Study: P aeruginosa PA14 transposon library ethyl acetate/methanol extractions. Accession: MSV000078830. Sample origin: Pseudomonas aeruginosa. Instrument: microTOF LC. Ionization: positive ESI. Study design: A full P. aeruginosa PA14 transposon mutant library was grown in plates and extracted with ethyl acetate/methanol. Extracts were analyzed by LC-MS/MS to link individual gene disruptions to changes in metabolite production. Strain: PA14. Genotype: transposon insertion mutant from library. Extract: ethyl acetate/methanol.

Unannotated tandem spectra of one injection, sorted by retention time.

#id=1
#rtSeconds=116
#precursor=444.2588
m/z (Th)   rel_int
70.0660    1417
86.0967    1844
87.1000    374
101.0752   260
130.0496   1523
133.0651   378
147.0775   2729
167.0815   264
169.1341   378
173.1287   2316
185.0942   343
185.1678   1259
186.1682   405
197.1353   361
199.1144   264
201.1261   260
213.0887   2284
227.1031   1576
230.1152   8096
231.1173   682
244.1310   10000
245.1323   876
//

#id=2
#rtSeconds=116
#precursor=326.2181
m/z (Th)   rel_int
70.0669    920
84.0431    378
86.0963    1026
88.0245    307
113.1216   342
116.0739   896
166.0634   342
168.1626   389
172.0447   495
180.0959   342
182.0932   318
183.1499   920
190.0350   1285
200.1988   307
213.1244   10000
214.1299   1427
215.1409   307
216.1331   472
217.0892   413
222.1624   307
224.0380   307
229.1616   330
//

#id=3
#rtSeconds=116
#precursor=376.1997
m/z (Th)   rel_int
84.0438    872
125.0727   3584
135.0982   1864
152.0820   1162
153.1031   4141
155.0754   847
181.1017   2808
182.1024   1307
183.0763   1573
197.0637   896
220.1423   1888
229.1579   9541
230.1565   1283
233.1275   920
234.1187   920
239.1402   9707
240.1387   2712
267.1537   1114
294.1811   3413
312.1932   10000
313.1927   1985
340.1677   1453
//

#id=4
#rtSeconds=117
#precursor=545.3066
m/z (Th)   rel_int
74.0601    568
119.0830   1024
153.1015   405
181.1026   489
185.0959   574
195.0806   1316
199.1119   467
202.1227   456
212.1011   416
213.0912   984
215.1411   10000
216.1440   799
230.1165   6953
231.1202   1006
244.1324   613
252.0985   461
270.1118   456
287.1360   489
316.1870   1952
317.1887   770
331.1602   1327
332.1641   410
//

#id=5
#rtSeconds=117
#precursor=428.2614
m/z (Th)   rel_int
84.0446    681
86.0987    688
116.0760   391
129.0698   297
130.0569   415
141.1133   501
147.0768   2261
148.0801   282
155.0865   274
157.1353   1182
158.1416   415
183.1491   360
198.1342   297
199.1120   305
217.1235   759
227.1032   1691
228.1048   305
244.1304   10000
245.1300   430
292.1073   407
314.1717   423
315.1724   438
//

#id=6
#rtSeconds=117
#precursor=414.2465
m/z (Th)   rel_int
70.0674    1942
72.0824    550
84.0426    584
87.1000    567
130.0506   533
140.1452   481
143.1166   962
144.1193   498
147.0795   5601
171.1492   928
197.1281   1530
199.1141   980
213.1239   6133
217.1181   602
218.0960   670
226.1255   1753
227.1069   1581
228.1209   584
229.1584   533
244.1328   10000
245.1353   1598
273.0882   533
//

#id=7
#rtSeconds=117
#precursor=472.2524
m/z (Th)   rel_int
102.0562   2355
118.0898   1595
173.0947   1595
180.1140   4758
181.0983   10000
183.1151   2961
184.1039   1443
187.0737   1038
198.1230   2178
208.1112   6177
209.1010   5366
212.1073   988
229.1218   5825
234.8605   988
299.1405   1140
337.1542   1721
338.1371   1747
355.1594   3113
357.1701   1013
359.1527   1089
454.2267   6431
455.2280   2025
//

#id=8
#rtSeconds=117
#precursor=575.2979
m/z (Th)   rel_int
120.0824   2224
187.0668   626
198.1323   1483
213.0953   857
214.1604   659
215.1401   890
216.0981   2026
217.1355   3889
218.1372   1268
226.1213   2603
227.1156   1087
230.1121   890
234.1098   742
244.1354   956
245.1277   3130
314.1318   956
331.1617   3757
341.1857   742
428.2133   10000
429.2216   791
430.2251   857
470.2408   659
//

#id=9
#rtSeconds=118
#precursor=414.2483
m/z (Th)   rel_int
70.0647    576
71.0654    162
86.0978    1096
116.0736   345
130.0519   1249
141.1050   170
143.1188   1161
147.0777   4807
148.0841   358
171.1460   607
173.0913   157
181.0626   170
198.1298   393
199.1406   231
213.1247   2781
214.1301   537
227.1056   1960
229.1614   192
244.1313   10000
245.1324   891
246.1391   354
306.2374   183
//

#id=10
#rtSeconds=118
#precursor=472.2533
m/z (Th)   rel_int
84.0478    1837
102.0566   2576
129.0987   1046
180.1162   4260
181.1012   5664
182.1092   1479
183.1189   6172
199.1114   2118
208.1095   10000
209.0954   5127
226.1188   2041
227.1068   1224
229.1254   3979
244.1292   1913
261.1253   1301
337.1563   1097
338.1369   1250
344.1841   1887
355.1545   1658
356.1687   1046
454.2275   7524
455.2291   1122
//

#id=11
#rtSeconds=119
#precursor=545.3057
m/z (Th)   rel_int
86.0976    1283
119.0853   1283
120.0860   1130
171.1104   1245
186.0898   900
195.0794   1571
199.1131   1245
200.0995   786
212.1069   1705
213.0958   1591
215.1412   6265
216.1443   1149
230.1154   10000
231.1136   1801
244.1316   2184
245.1322   920
296.1245   1053
316.1827   939
317.1640   1514
318.1372   862
331.1609   1149
332.1494   1666
//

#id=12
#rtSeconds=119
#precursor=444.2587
m/z (Th)   rel_int
70.0660    1748
86.0997    1289
110.0714   518
141.0975   563
147.0791   2710
173.1320   1111
185.1654   1215
196.0538   563
197.1294   1704
214.1042   800
227.1013   1230
228.0917   548
229.1276   637
230.1163   5200
231.1026   2979
244.1301   10000
245.1257   1200
263.1053   1082
284.1633   548
284.6900   563
316.0072   682
328.1061   563
//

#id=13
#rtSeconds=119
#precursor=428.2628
m/z (Th)   rel_int
70.0668    3972
86.1012    1027
147.0803   4155
157.1426   936
173.1286   891
183.1490   2969
193.0842   799
197.1220   981
198.1298   1141
200.1085   1096
211.1401   1826
213.1262   913
217.1204   10000
218.1212   891
227.0960   1506
230.1254   799
244.1309   8174
265.1518   936
284.1740   799
296.1712   891
314.1725   6440
371.1740   959
//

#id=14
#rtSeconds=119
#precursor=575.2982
m/z (Th)   rel_int
70.0681    1126
101.0687   1677
120.0808   1766
187.1085   1655
199.1145   1214
203.0587   861
216.1021   2075
217.1336   8765
226.1192   3179
227.1031   2185
229.1614   1038
234.1146   1434
244.1323   3003
245.1243   5605
314.1360   1633
331.1647   5010
332.1684   1214
342.1830   1214
345.1703   1236
428.2137   10000
429.2099   2119
470.2310   1346
//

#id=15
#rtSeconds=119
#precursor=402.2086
m/z (Th)   rel_int
70.0674    1124
72.0818    1489
73.0325    927
84.0401    843
84.0810    871
102.0643   955
142.0561   2079
159.0793   10000
169.1309   1180
173.0913   843
179.1017   899
187.0693   4521
188.0726   1714
197.1262   1236
199.1539   927
215.1337   1321
229.1518   899
249.1372   955
271.0799   1124
278.1036   955
292.1373   1208
370.1554   871
//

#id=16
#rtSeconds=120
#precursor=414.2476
m/z (Th)   rel_int
70.0649    800
72.0824    515
86.0985    766
116.0720   1268
129.0987   366
130.0489   698
143.1178   1871
147.0773   2786
148.0780   298
162.0934   325
171.1518   1566
173.0987   298
181.1049   278
198.1266   400
199.1005   271
200.1535   292
213.1242   10000
214.1261   1301
227.1021   1200
244.1299   7451
245.1345   542
300.1788   366
//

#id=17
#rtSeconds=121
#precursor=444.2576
m/z (Th)   rel_int
70.0683    674
128.1097   914
130.0508   1047
147.0783   3213
148.0814   674
153.1241   493
173.1303   3669
185.1678   626
197.0635   445
199.1179   602
213.1120   518
227.1044   746
228.1078   734
230.1050   999
231.0961   2202
232.1041   493
244.1306   10000
245.1276   1384
246.1188   674
263.1043   638
328.1744   493
334.6646   541
//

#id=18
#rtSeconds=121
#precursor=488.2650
m/z (Th)   rel_int
70.0642    1509
126.0606   917
147.0773   1820
154.0484   902
157.0612   947
171.0791   754
182.0446   4646
183.1538   1361
195.1138   1139
199.0784   814
215.1408   917
217.1347   4570
227.1067   991
229.1556   10000
244.1315   6821
245.1299   3831
246.1307   902
263.0697   769
271.1848   666
341.1825   6226
342.1856   695
345.1939   666
//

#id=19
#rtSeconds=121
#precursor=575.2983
m/z (Th)   rel_int
70.0663    3098
115.0823   2197
120.0838   4338
126.0573   1155
164.1040   1127
187.1069   1549
216.1038   1577
217.1324   10000
218.1097   1183
226.1191   3184
230.1123   1267
234.1170   2197
244.1290   2394
245.1306   7915
246.1312   1465
261.1237   1381
315.1466   1633
323.1744   1971
331.1586   4619
332.1583   1521
428.2135   6816
429.2227   3521
//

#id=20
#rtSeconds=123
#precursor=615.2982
m/z (Th)   rel_int
129.1033   1171
150.0607   836
181.0979   1048
195.1137   254
196.1263   265
209.0961   649
222.1263   862
223.1187   272
227.1028   436
240.1356   2642
247.1136   10000
248.1175   1294
249.1064   679
286.1465   321
351.1663   1100
352.1703   272
358.1465   381
369.1781   1925
370.1803   511
376.1529   850
466.2356   433
597.2511   295
//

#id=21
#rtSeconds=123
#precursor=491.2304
m/z (Th)   rel_int
70.0674    1278
101.0238   1368
111.0566   861
120.0834   834
126.0534   1082
147.0818   717
157.0620   652
171.0826   2764
182.0453   4524
199.0753   652
215.1380   887
217.1347   2817
221.0635   730
229.1563   10000
230.1594   1630
244.1310   5190
245.1388   2373
246.0387   743
261.1264   1043
263.0750   1265
341.1841   2869
342.1868   808
//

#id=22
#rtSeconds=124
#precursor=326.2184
m/z (Th)   rel_int
70.0638    1172
72.0770    234
86.1029    396
87.1000    417
98.0594    571
102.0386   278
116.0700   1465
127.0633   286
146.0277   264
169.0813   242
172.0438   601
181.0951   403
183.1481   1619
186.1334   249
190.0383   454
211.1478   447
213.1238   10000
214.1305   1794
215.1302   425
226.1131   315
229.1550   1084
321.2005   359
//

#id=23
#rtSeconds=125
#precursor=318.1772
m/z (Th)   rel_int
70.0688    1908
84.0813    992
100.0755   1030
120.0842   992
125.0704   2443
130.0848   1660
135.0890   1851
147.1163   2137
151.1026   859
153.0988   1927
158.0575   1030
173.1207   1335
181.0952   1202
217.1332   840
226.1564   1393
227.1196   9521
228.1111   916
244.1651   2042
245.1293   1126
255.1176   1680
300.1694   10000
301.1758   1508
//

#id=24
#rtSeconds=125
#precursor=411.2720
m/z (Th)   rel_int
70.0675    410
72.0804    457
116.0763   1630
120.0820   457
140.0773   328
144.0658   352
153.1479   375
156.0804   528
158.0935   363
168.0799   399
171.1532   938
172.1534   739
176.0812   340
183.1492   340
209.1280   410
211.0748   352
213.1253   10000
214.1276   1020
286.1008   504
312.2004   340
315.1242   492
344.2947   363
//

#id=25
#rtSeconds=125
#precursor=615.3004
m/z (Th)   rel_int
84.0460    1088
86.0977    1689
129.0752   1389
147.0779   1088
212.1067   3333
213.0900   2338
222.1266   1573
229.1514   2084
230.1219   1805
241.0881   1666
244.1289   1042
247.1125   10000
248.1169   1805
258.1077   1852
275.1355   1180
294.1783   1088
333.1623   1296
339.2003   1505
368.1513   2407
369.1678   1875
386.1654   2291
466.2291   1134
//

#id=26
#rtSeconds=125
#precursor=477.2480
m/z (Th)   rel_int
101.0752   857
110.0744   924
116.0760   840
120.0791   1075
136.0779   740
150.0546   2839
151.0630   5127
157.0971   1597
159.0990   1008
168.0663   4604
188.0427   924
189.0811   656
194.0865   773
197.1234   1042
214.0540   3025
229.1553   10000
230.1567   1899
247.1144   656
249.0922   1512
313.2048   638
378.1220   1412
413.2396   706
//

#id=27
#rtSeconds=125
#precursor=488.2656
m/z (Th)   rel_int
70.0654    1686
120.0826   3572
122.0427   1115
128.1157   1115
147.0765   2800
157.0614   1171
183.1526   1658
195.1217   1458
196.1253   1200
209.0954   2000
211.1398   1400
215.1462   2200
217.1329   5742
229.1547   1343
243.1363   2029
244.1327   10000
245.1322   3713
263.1423   1115
278.0826   1200
295.1521   1200
341.1811   7798
342.1853   2229
//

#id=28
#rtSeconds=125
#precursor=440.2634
m/z (Th)   rel_int
86.0977    1555
125.0714   786
167.0849   2406
168.0882   966
171.0763   900
183.1510   2307
184.1085   1980
195.0725   900
196.0663   2585
197.1353   884
210.1572   966
211.1456   1931
212.1051   10000
213.0919   5435
229.1565   1865
230.1158   1783
255.1235   704
308.1584   1064
310.1382   1015
325.1929   1260
326.2068   704
327.1709   3518
//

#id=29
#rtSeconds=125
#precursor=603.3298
m/z (Th)   rel_int
136.0777   565
147.0810   1476
169.1386   975
183.1108   648
197.1302   1935
215.1410   402
226.1131   467
233.1286   820
244.1294   10000
245.1351   1147
246.1407   656
247.1393   328
261.1222   1279
326.1776   402
342.1812   410
358.1548   336
360.1881   1016
361.2092   377
390.3012   443
407.1958   1246
489.2406   410
504.2455   533
//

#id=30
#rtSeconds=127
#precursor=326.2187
m/z (Th)   rel_int
70.0656    941
86.0982    1140
98.0620    373
100.0782   160
116.0708   1470
146.0312   286
167.1725   221
172.0470   247
183.1517   819
190.0308   421
208.1175   178
211.1471   260
213.1255   10000
214.1305   906
215.1352   421
221.1001   160
229.1584   395
259.0744   160
276.1731   147
280.0209   147
290.1586   182
321.1960   173
//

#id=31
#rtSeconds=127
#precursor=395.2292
m/z (Th)   rel_int
70.0654    1344
102.0582   1613
110.0729   9517
155.0927   7070
169.1034   1371
199.1094   1532
207.1293   1613
217.1210   6504
221.1069   1613
238.1251   1317
245.1098   1317
248.1165   1693
249.1010   6372
250.0973   1747
253.1581   1827
266.1248   10000
267.1267   1586
276.1776   1290
302.1650   1398
328.1316   2983
339.2054   1290
363.1836   2742
//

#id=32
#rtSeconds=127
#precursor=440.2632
m/z (Th)   rel_int
86.0978    1484
116.0762   813
150.0562   658
167.0866   1406
169.1259   710
183.1555   1613
184.1100   684
195.0760   632
196.0665   1781
211.1487   2219
212.1034   10000
213.0964   2722
217.1046   555
227.1228   864
229.1555   3123
230.1218   2013
265.1213   542
286.1768   903
308.1597   568
310.1436   994
327.1623   2903
428.1492   645
//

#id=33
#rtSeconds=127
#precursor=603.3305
m/z (Th)   rel_int
98.0585    307
136.0773   461
147.0784   781
169.1374   1228
197.1309   2111
198.1337   230
227.1036   1241
229.1556   298
233.1329   865
244.1313   10000
245.1364   1296
261.1270   938
342.1824   350
345.1711   328
358.1674   486
360.1887   392
390.1760   294
407.1963   508
457.2452   358
489.2352   217
504.2460   499
505.2390   375
//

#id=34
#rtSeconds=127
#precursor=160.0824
m/z (Th)   rel_int
77.0350    237
104.0510   396
105.0635   429
107.0699   294
115.0553   226
117.0599   1876
118.0707   757
121.0521   373
129.0524   282
130.0696   734
132.0780   610
133.0909   305
140.0474   328
160.0789   10000
//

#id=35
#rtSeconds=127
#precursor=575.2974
m/z (Th)   rel_int
70.0676    941
126.0585   1653
155.0893   1151
189.1372   920
198.1213   1339
199.1094   1130
215.1452   2468
216.0979   1925
217.1324   5542
226.1214   4143
230.1152   2468
234.1147   1779
244.1329   900
245.1317   4414
251.1541   837
314.1256   1298
331.1594   5859
332.1591   1255
348.6615   858
428.2117   10000
429.2163   1339
575.2984   1506
//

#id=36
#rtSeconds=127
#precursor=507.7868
m/z (Th)   rel_int
110.0728   3367
155.0954   2834
169.1977   2600
209.0955   2534
215.1414   3401
217.1228   10000
235.1231   1766
237.1261   2500
249.0976   1833
266.1196   2600
300.1403   2834
314.1749   5698
315.1800   2866
342.1851   1700
345.1715   1801
346.1633   2167
347.1599   1866
363.1790   2666
446.2161   1700
448.2664   1766
473.2265   2566
474.2148   4368
//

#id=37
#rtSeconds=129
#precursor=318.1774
m/z (Th)   rel_int
70.0676    921
84.0807    2632
102.0886   715
125.0755   639
130.0695   1278
151.0863   856
153.1008   1409
160.0734   607
163.0854   629
173.1288   1051
181.0956   1029
203.1160   823
226.1538   845
227.1202   4485
228.1057   596
244.1669   2004
254.1545   769
255.1140   1680
256.1230   618
283.1515   672
300.1701   10000
301.1688   2080
//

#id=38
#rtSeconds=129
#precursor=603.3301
m/z (Th)   rel_int
130.0504   190
136.0768   523
147.0786   1508
169.1356   967
197.1300   1436
198.1296   234
227.1035   431
233.1300   518
244.1308   10000
245.1332   878
246.1359   130
261.1245   541
262.1313   182
314.1787   184
342.1832   220
358.1731   130
360.1933   583
407.1920   1125
408.1913   164
457.2409   172
489.2291   126
504.2441   405
//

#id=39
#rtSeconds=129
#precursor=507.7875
m/z (Th)   rel_int
110.0713   2150
155.0938   1295
191.0845   1344
198.1213   1334
208.1078   1129
217.1202   10000
218.1192   1119
235.1217   1364
237.1177   1992
266.1277   2247
300.1484   1354
314.1721   6509
315.1706   1324
345.1664   1934
346.1571   1669
363.1776   4238
364.1759   1060
391.1735   1070
446.2126   1198
473.2265   1423
474.2107   3081
491.2305   1589
//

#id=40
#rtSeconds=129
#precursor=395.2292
m/z (Th)   rel_int
70.0676    2246
86.0978    1212
93.0472    1388
110.0740   6958
155.0953   6411
165.0978   1322
199.1111   1542
207.1211   1344
209.0889   1300
217.1200   6694
226.1142   1873
245.1159   1938
248.1084   1146
249.0975   8569
266.1254   10000
281.0779   1123
296.1568   1190
314.1798   1454
322.1831   1168
328.1390   1168
345.1654   1476
363.1783   1938
//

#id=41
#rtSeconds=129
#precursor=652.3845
m/z (Th)   rel_int
70.0676    224
180.1160   545
181.0982   570
195.1109   289
208.1097   1130
209.1008   267
211.1439   475
217.1210   3013
226.1208   563
276.1730   461
296.1609   231
314.1737   10000
315.1734   1295
321.1935   545
322.1780   1069
339.2036   1621
340.2061   312
391.2340   257
419.2284   330
427.2549   341
634.3564   902
635.3585   341
//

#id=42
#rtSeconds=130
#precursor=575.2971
m/z (Th)   rel_int
120.0838   3059
147.0806   1227
201.1357   1630
202.1247   1317
213.0962   1205
215.1385   1741
216.1029   2188
217.1312   6851
226.1224   4441
229.1598   2544
230.1125   2634
231.1154   2389
234.0983   1005
244.1300   3169
245.1310   6475
246.1390   2166
313.1536   1295
331.1633   3950
341.1833   1227
428.2174   10000
429.2199   2255
575.2896   1428
//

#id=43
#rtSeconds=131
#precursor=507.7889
m/z (Th)   rel_int
110.0725   2402
155.0926   1090
181.0995   1681
191.0855   1368
208.1098   1000
217.1202   10000
218.1234   1271
237.1177   2244
266.1264   6333
314.1723   6641
315.1769   1014
318.1604   1090
327.1564   1278
328.6856   1049
345.1648   2612
346.1538   1862
363.1766   3201
446.2144   966
473.2245   1528
474.2101   2104
475.2074   861
491.2308   1035
//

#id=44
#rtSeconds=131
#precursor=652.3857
m/z (Th)   rel_int
86.0978    401
167.1149   415
181.0993   404
208.1119   1582
209.0967   507
211.1458   773
213.1256   578
217.1180   3235
218.1221   387
226.1219   848
276.1724   734
296.1633   490
314.1727   10000
315.1733   1383
321.1912   837
322.1763   986
323.1796   344
339.2032   1398
340.2132   617
427.2592   309
634.3519   1152
635.3520   677
//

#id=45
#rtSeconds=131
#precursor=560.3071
m/z (Th)   rel_int
70.0661    366
86.0960    255
102.0553   146
140.0756   394
159.0778   184
168.0689   375
170.0445   172
183.1544   126
185.0940   332
186.1034   157
199.1078   502
203.1053   3826
204.1075   279
211.1466   195
217.1218   10000
218.1241   920
231.0996   5015
232.1014   453
244.1361   124
245.1157   302
330.2019   583
344.1820   311
//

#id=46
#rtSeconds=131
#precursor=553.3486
m/z (Th)   rel_int
70.0664    442
147.0805   1201
169.1353   479
183.1510   1389
197.1320   479
203.1024   399
211.1478   1680
212.1066   991
217.1214   393
227.1036   1550
229.1573   759
230.1153   501
244.1306   10000
245.1367   1228
246.1374   431
292.2020   345
309.1536   312
310.2156   517
311.2276   318
326.2064   302
327.1730   560
440.2577   323
//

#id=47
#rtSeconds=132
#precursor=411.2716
m/z (Th)   rel_int
70.0653    751
72.0826    811
116.0736   1217
117.0810   629
126.0324   609
153.1066   710
166.0586   609
171.1499   2191
172.1538   609
192.0941   710
211.1494   690
213.1262   10000
214.1329   751
215.1372   588
233.1034   588
235.0885   649
246.1389   649
273.0994   649
304.6676   730
307.6677   751
312.1899   730
348.2214   670
//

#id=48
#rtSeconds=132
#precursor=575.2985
m/z (Th)   rel_int
70.0686    1489
120.0825   2128
195.1152   1277
198.1214   2458
202.1067   1229
216.1199   1017
217.1320   9360
226.1191   1512
227.1043   1182
229.1274   993
230.1174   2411
234.1127   2080
243.1381   1135
244.1277   1442
245.1314   8394
246.1339   1466
314.1407   1915
331.1645   7090
359.2059   1277
410.1937   1111
428.2126   10000
429.2021   1512
//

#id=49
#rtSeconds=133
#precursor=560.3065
m/z (Th)   rel_int
70.0676    302
86.0998    335
147.0766   252
159.0731   306
168.0690   380
169.0973   736
173.1253   260
183.1497   240
199.1081   479
203.1031   4146
204.1052   277
212.1012   269
217.1192   10000
218.1203   748
219.1260   256
231.1010   3716
232.1044   662
244.1291   343
245.1161   1476
316.1753   244
330.2025   753
344.1757   289
//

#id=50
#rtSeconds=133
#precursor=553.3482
m/z (Th)   rel_int
70.0677    242
130.0489   392
147.0788   1464
167.0812   231
169.1396   392
183.1508   767
184.1487   411
197.1286   242
211.1462   2222
212.1093   872
226.1181   183
227.1048   553
228.1117   186
229.1580   408
230.1129   356
244.1307   10000
245.1350   789
310.2171   419
343.1984   186
344.2008   294
407.2694   461
440.2434   400
//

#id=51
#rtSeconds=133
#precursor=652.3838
m/z (Th)   rel_int
70.0671    889
183.1543   486
199.1056   882
203.1046   448
207.0999   710
208.1081   1099
209.0959   725
217.1199   4485
226.1200   688
244.1254   441
276.1715   568
314.1720   10000
315.1738   576
321.1911   508
322.1762   1973
323.1818   456
339.2041   1898
340.2054   837
427.2474   553
436.2431   448
634.3538   1241
635.3632   762
//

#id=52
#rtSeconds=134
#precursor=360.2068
m/z (Th)   rel_int
70.0558    752
86.0990    1016
108.0350   610
110.0784   833
120.0863   732
153.1009   610
166.0947   1240
180.1048   772
181.0717   1016
183.0853   651
201.1251   1219
204.1051   610
209.0613   630
215.1652   630
226.0656   651
227.0634   671
229.1548   10000
230.1581   3599
233.0671   833
242.0459   671
247.1097   1890
278.1362   610
//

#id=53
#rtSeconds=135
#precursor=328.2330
m/z (Th)   rel_int
70.0665    3027
71.0689    596
86.0991    596
100.0319   566
116.0699   1260
120.0795   479
127.0506   684
169.1336   1426
178.0919   381
180.1221   420
183.1508   1758
185.1630   527
197.1316   498
207.1031   420
210.0765   361
211.1403   459
213.1209   547
215.1398   10000
216.1387   928
229.1564   7656
230.1584   1436
276.1689   488
//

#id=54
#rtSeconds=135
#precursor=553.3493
m/z (Th)   rel_int
70.0661    130
86.0996    108
130.0501   156
147.0783   1278
169.1350   233
183.1520   642
184.1470   131
197.1294   166
211.1471   1583
212.1454   225
227.1048   317
244.1326   10000
245.1342   595
292.2062   163
310.2131   426
343.2003   258
344.2090   120
440.2535   130
//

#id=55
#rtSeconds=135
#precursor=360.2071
m/z (Th)   rel_int
70.0677    2471
86.0962    665
87.1003    528
102.0905   528
120.0821   630
129.1027   528
151.0574   665
158.1180   1379
169.1315   715
183.1400   477
184.1479   477
185.1117   648
207.0601   494
213.1091   596
223.1427   1090
229.1544   10000
230.1543   801
241.1446   596
263.1501   920
281.0889   494
294.1245   494
312.1782   579
//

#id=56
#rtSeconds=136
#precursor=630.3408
m/z (Th)   rel_int
84.0836    327
120.0864   187
129.1078   486
130.0496   369
147.0774   1388
181.1158   167
217.1244   373
222.1296   443
227.1045   626
240.1360   909
244.1320   10000
245.1332   964
304.1646   432
309.1867   222
337.1911   241
363.1754   218
369.1930   637
387.2058   719
391.1997   1721
392.1995   284
456.2589   175
484.2614   424
//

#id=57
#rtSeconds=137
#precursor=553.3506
m/z (Th)   rel_int
70.0654    130
130.0536   130
147.0790   1168
169.1358   165
183.1517   922
184.1550   100
197.1322   155
211.1466   1776
212.1476   180
227.1060   378
244.1336   10000
245.1352   710
292.2046   100
310.2135   348
343.1977   176
440.2514   109
//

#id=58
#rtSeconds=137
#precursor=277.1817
m/z (Th)   rel_int
70.0659    7515
71.0700    2181
72.0814    2074
84.0471    4622
86.0979    6196
98.0616    3110
100.0783   1620
115.0880   1943
130.0545   2786
137.0699   1879
147.0798   4578
151.1267   1879
169.1342   8101
181.1346   2008
183.1509   8101
184.1532   1598
197.1327   1727
211.1465   10000
212.1484   1771
227.1083   2419
244.1305   5830
264.2108   3196
//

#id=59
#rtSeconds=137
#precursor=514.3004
m/z (Th)   rel_int
127.0882   1467
132.1055   649
155.0831   4062
159.0721   693
169.1346   2050
187.0737   2781
197.1316   2382
243.1346   3274
244.1350   789
254.1530   1489
256.1349   1674
261.1441   1136
284.1254   9873
285.1277   1534
302.1343   1416
318.1697   1401
355.1959   1254
369.2198   737
383.1945   1180
397.2157   848
415.2193   10000
416.2229   2551
//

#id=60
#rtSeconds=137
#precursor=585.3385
m/z (Th)   rel_int
118.0896   1597
183.1489   1876
198.1275   1569
211.1510   2759
226.1252   7285
227.1258   1190
229.1209   1218
230.1165   1876
244.1301   1835
258.1116   1527
321.1941   1400
339.2000   1947
355.1611   5156
357.1815   3235
358.1690   1932
375.1906   3474
440.2562   1107
454.2267   1484
455.2224   1008
468.2440   2380
472.2415   10000
473.2372   1863
//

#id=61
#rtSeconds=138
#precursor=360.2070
m/z (Th)   rel_int
70.0677    1047
71.0689    532
104.0524   1893
115.0213   532
116.0681   980
125.0684   930
153.1045   581
167.0778   498
181.0971   1295
183.1492   831
187.1267   681
199.1097   548
201.1182   847
202.1069   581
211.1431   498
217.1343   1030
223.1143   498
229.1574   10000
230.1624   914
247.1239   1229
309.2129   548
313.1889   548
//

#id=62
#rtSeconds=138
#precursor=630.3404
m/z (Th)   rel_int
118.0902   316
120.0865   470
129.1087   423
130.0502   393
147.0785   1332
155.0792   308
167.1563   370
169.1399   439
216.1526   293
222.1347   362
227.1083   746
240.1367   778
244.1327   10000
245.1334   1224
261.1162   408
351.1726   316
359.2024   346
369.1970   824
386.2082   339
387.2065   554
391.1986   439
484.2637   439
//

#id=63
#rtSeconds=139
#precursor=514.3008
m/z (Th)   rel_int
70.0641    912
127.0906   732
155.0825   3997
159.0753   1393
169.1348   1333
187.0726   864
197.1313   1525
226.1135   792
229.1527   1560
243.1336   3120
244.1471   756
254.1505   744
256.1258   1453
261.1479   828
284.1286   6206
285.1281   1213
302.1344   720
306.1135   648
318.1690   1224
415.2173   10000
416.2252   1237
514.2964   924
//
